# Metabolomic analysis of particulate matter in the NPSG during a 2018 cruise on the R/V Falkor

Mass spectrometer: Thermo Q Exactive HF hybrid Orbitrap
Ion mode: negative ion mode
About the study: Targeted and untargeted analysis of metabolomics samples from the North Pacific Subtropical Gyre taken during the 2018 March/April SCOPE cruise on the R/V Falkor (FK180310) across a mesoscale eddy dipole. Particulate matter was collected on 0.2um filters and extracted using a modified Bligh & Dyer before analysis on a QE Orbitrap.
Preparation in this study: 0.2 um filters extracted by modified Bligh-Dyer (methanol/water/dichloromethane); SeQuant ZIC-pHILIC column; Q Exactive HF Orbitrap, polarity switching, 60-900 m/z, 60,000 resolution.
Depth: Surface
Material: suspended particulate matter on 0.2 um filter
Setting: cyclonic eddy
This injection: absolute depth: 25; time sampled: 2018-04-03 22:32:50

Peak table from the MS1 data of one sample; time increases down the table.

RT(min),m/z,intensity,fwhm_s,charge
11.49,135.970,2.6e5,90,-
11.49,61.009,1.5e5,15,-
11.50,61.027,2.7e5,17,-
11.52,606.075,1.8e5,10,-
11.52,157.015,8.1e4,9,-
11.53,155.070,1.3e5,18,-
11.53,103.998,1.2e5,10,-
11.53,116.927,9.1e4,14,-
11.55,171.015,3.1e5,12,-
11.55,136.076,1.1e5,4,-
11.56,86.024,2.8e5,16,-
11.56,99.019,1.2e5,14,-
11.56,94.913,1.2e5,13,-
11.58,60.957,2.0e5,17,-
11.58,238.949,1.5e5,36,-
11.59,151.039,8.6e4,5,-
11.61,171.102,9.6e4,6,-
11.62,127.896,6.7e4,10,-
11.64,61.010,1.6e5,14,-
11.69,60.869,5.2e5,12,-
11.69,92.024,4.6e5,19,-
11.70,174.974,9.3e4,10,-
11.70,132.867,7.4e4,9,-
11.72,213.073,9.8e4,11,-
11.72,151.039,7.8e4,8,-
11.73,173.082,1.4e5,32,-
11.73,121.040,1.3e5,17,-
11.73,116.927,9.3e4,8,-
11.73,146.035,6.3e4,11,-
11.76,227.308,1.9e5,22,-
11.76,96.008,1.0e5,10,-
11.78,61.017,4.5e5,10,-
11.78,283.264,3.4e5,99,-
11.78,256.947,1.5e5,79,-
11.78,245.103,1.0e5,14,-
11.78,160.051,7.6e4,7,-
11.78,89.013,7.3e4,13,-
11.80,61.027,2.9e5,32,-
11.80,171.138,1.0e5,8,-
11.80,116.024,8.9e4,9,-
